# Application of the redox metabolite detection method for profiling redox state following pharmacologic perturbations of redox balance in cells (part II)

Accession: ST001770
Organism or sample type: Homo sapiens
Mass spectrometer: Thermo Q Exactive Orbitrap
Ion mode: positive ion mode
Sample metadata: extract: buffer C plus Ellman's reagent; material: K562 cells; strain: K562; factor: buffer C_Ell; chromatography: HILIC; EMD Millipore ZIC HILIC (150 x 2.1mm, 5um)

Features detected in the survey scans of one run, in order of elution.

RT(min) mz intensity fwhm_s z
2.10 821.592 4.8e5 15 -
2.10 414.298 3.4e5 11 -
2.10 691.543 2.5e5 19 -
2.10 769.554 2.3e5 26 -
2.10 851.605 2.1e5 15 -
2.10 760.674 2.0e5 15 -
2.10 728.555 1.9e5 26 -
2.10 279.158 1.9e5 54 -
2.10 158.096 1.6e5 9 -
2.14 211.144 6.3e5 9 -
2.14 183.101 4.7e5 9 -
2.14 459.067 2.4e5 9 -
2.14 849.624 1.6e5 17 -
2.18 135.101 1.1e6 11 -
2.18 808.583 9.7e5 24 -
2.18 245.128 2.3e5 9 -
2.18 794.566 2.1e5 17 -
2.21 328.232 6.3e5 9 -
2.21 380.255 5.3e5 13 -
2.21 219.112 4.8e5 11 -
2.21 516.008 4.6e5 11 -
2.21 796.616 2.5e5 24 -
2.21 839.595 2.3e5 13 -
2.21 142.122 1.9e5 15 -
2.21 690.505 1.5e5 13 -
2.21 764.520 1.3e5 9 -
2.25 256.175 1.0e6 6 -
2.25 601.268 8.9e5 6 1
2.25 192.159 8.0e5 6 -
2.25 550.161 8.0e5 6 -
2.25 222.031 7.6e5 9 -
2.25 196.096 6.5e5 9 -
2.25 374.170 4.3e5 9 -
2.25 202.086 4.3e5 11 -
2.25 878.595 3.5e5 24 -
2.25 848.621 3.3e5 22 -
2.25 488.093 2.6e5 9 -
2.25 761.657 2.0e5 24 -
2.25 197.128 1.9e5 9 -
2.25 214.180 1.6e5 9 -
2.25 419.228 1.6e5 13 -
2.25 701.859 1.6e5 9 -
2.25 749.617 1.4e5 17 -
2.25 619.161 1.3e5 11 -
2.25 786.672 1.2e5 15 -
2.25 777.511 9.1e4 9 -
2.28 184.060 9.8e5 13 -
2.28 454.109 7.3e5 11 1
2.28 159.149 2.1e5 88 -
2.28 838.627 1.2e5 9 -
2.28 532.438 1.0e5 41 -
2.28 186.112 1.0e5 17 -
2.32 158.117 2.5e5 24 -
2.32 194.084 2.3e5 19 -
2.32 274.200 1.4e5 17 -
2.32 177.113 1.4e5 19 -
2.32 136.021 1.3e5 45 -
2.32 145.076 1.2e5 9 -
2.32 162.076 1.2e5 28 -
2.32 308.206 1.1e5 6 -
2.32 841.647 9.8e4 13 -
2.36 240.180 8.2e5 15 1
2.36 204.123 3.3e5 19 -
2.36 212.149 2.7e5 13 -
2.36 798.537 2.6e5 41 -
2.36 296.134 2.4e5 15 -
2.36 536.165 2.2e5 52 -
2.36 272.112 1.7e5 11 -
2.36 105.037 1.4e5 9 -
2.36 75.093 1.3e5 41 -
2.36 358.206 1.2e5 15 -
2.36 797.621 1.1e5 9 -
2.36 692.521 1.0e5 15 -
2.36 74.113 7.0e4 11 -
2.39 139.123 6.6e5 122 -
2.39 88.076 3.2e5 129 -
2.39 227.175 1.8e5 54 -
2.39 725.556 1.7e5 19 -
2.39 245.953 1.7e5 9 -
2.39 144.048 1.5e5 9 -
2.39 702.563 1.3e5 11 -
2.39 132.102 1.3e5 35 -
2.39 843.662 1.3e5 30 -
2.39 87.623 1.2e5 28 -
2.39 465.375 1.2e5 19 -
2.39 172.169 9.4e4 17 -
2.39 81.618 8.5e4 19 -
2.43 114.091 1.0e6 22 1
2.43 267.144 2.6e5 17 -
2.43 111.092 1.2e5 39 -
2.43 147.168 1.0e5 9 -
2.46 127.039 8.2e5 11 -
2.46 84.510 8.4e4 22 -
2.50 328.011 1.0e5 28 -
2.50 172.097 7.5e4 9 -
2.54 197.081 4.1e5 11 -
2.54 83.060 1.9e5 52 -
2.54 188.128 1.6e5 22 -
2.54 178.086 1.3e5 19 -
2.54 158.096 8.3e4 13 -
2.54 184.097 7.4e4 13 -
2.57 339.344 1.7e5 122 -
2.57 138.066 9.8e4 9 -
2.57 208.096 8.5e4 17 -
2.57 171.185 6.8e4 13 -
2.57 619.162 6.5e4 9 -
2.61 138.102 4.7e5 65 -
2.61 344.227 8.9e4 22 -
2.61 119.089 8.5e4 11 -
2.64 93.037 4.3e5 11 -
2.64 184.181 2.7e5 112 -
2.64 125.071 2.4e5 19 -
2.64 568.991 1.7e5 17 -
2.64 91.054 1.6e5 19 -
2.64 368.163 7.8e4 11 -
2.64 252.997 7.8e4 26 -
2.64 211.200 7.6e4 13 -
2.64 304.247 7.4e4 19 -
2.64 208.016 7.1e4 9 -
2.68 168.123 9.5e5 13 -
2.68 515.169 6.1e5 35 1
2.68 196.154 3.7e5 9 -
2.68 89.060 2.5e5 13 -
2.68 76.039 2.0e5 17 -
2.68 100.076 1.5e5 39 -
2.68 165.048 1.0e5 11 -
2.68 238.045 9.6e4 9 -
2.68 749.617 8.1e4 15 -
2.68 186.196 7.5e4 17 -
2.72 260.185 5.1e5 19 1
2.72 308.952 1.2e5 19 -
2.72 206.138 1.1e5 11 -
2.72 252.180 9.6e4 17 -
2.72 773.517 9.1e4 13 -
2.72 748.524 7.7e4 13 -
2.72 415.211 7.4e4 13 -
2.75 431.036 4.4e5 24 1
2.75 211.107 2.5e5 13 -
2.75 222.079 1.7e5 13 -
2.75 280.175 1.5e5 22 -
2.75 509.184 1.5e5 15 -
2.75 147.091 1.0e5 28 -
2.75 619.162 8.3e4 9 -
2.75 332.181 7.6e4 11 -
2.75 787.497 6.0e4 9 -
2.79 296.098 3.9e5 15 -
2.79 217.107 1.0e5 22 -
2.79 128.953 1.0e5 26 -
2.79 444.331 7.8e4 28 -
2.79 369.351 7.1e4 9 -
2.79 188.175 5.2e4 9 -
2.82 175.119 3.7e5 13 -
2.82 86.060 1.9e5 11 -
2.82 181.108 1.1e5 11 -
2.82 492.404 1.1e5 15 -
2.82 312.227 7.3e4 11 -
2.82 730.570 6.7e4 11 -
2.82 305.302 5.7e4 11 -
2.82 140.126 5.5e4 9 -
2.86 245.095 3.7e5 19 -
2.86 141.138 1.7e5 86 -
2.86 244.263 1.6e5 47 -
2.86 169.097 1.6e5 13 -
2.86 290.153 1.3e5 15 -
2.86 199.169 1.1e5 37 -
2.86 235.169 9.3e4 37 -
2.86 449.366 7.7e4 13 -
2.90 314.180 4.9e5 26 1
2.90 409.182 2.4e5 107 -
2.90 297.154 2.1e5 17 -
2.90 74.099 2.1e5 6 -
2.90 137.071 9.9e4 11 -
2.90 402.357 9.6e4 32 -
2.90 195.101 9.3e4 30 -
2.93 339.263 1.1e6 101 -
2.93 79.003 7.5e5 6 -
2.93 431.383 4.0e5 93 1
2.93 105.033 3.8e5 15 -
2.93 304.299 2.7e5 41 -
2.93 402.176 2.4e5 22 -
2.93 116.107 2.2e5 112 -
2.93 284.934 2.1e5 22 -
2.93 177.127 2.0e5 131 -
2.93 620.435 1.7e5 28 -
2.93 399.249 1.7e5 32 -
2.93 480.047 1.3e5 17 -
2.93 179.106 1.3e5 43 -
2.93 203.183 1.2e5 15 -
2.93 143.154 1.1e5 28 -
2.93 169.133 7.3e4 11 -
2.97 180.065 8.0e5 15 -
2.97 155.081 6.1e5 17 -
2.97 199.180 4.5e5 112 -
2.97 212.992 3.4e5 9 -
2.97 197.015 3.0e5 9 -
2.97 144.065 2.7e5 22 -
2.97 192.069 2.6e5 15 -
2.97 131.162 2.2e5 101 -
2.97 224.029 2.1e5 13 -
2.97 313.143 1.9e5 99 -
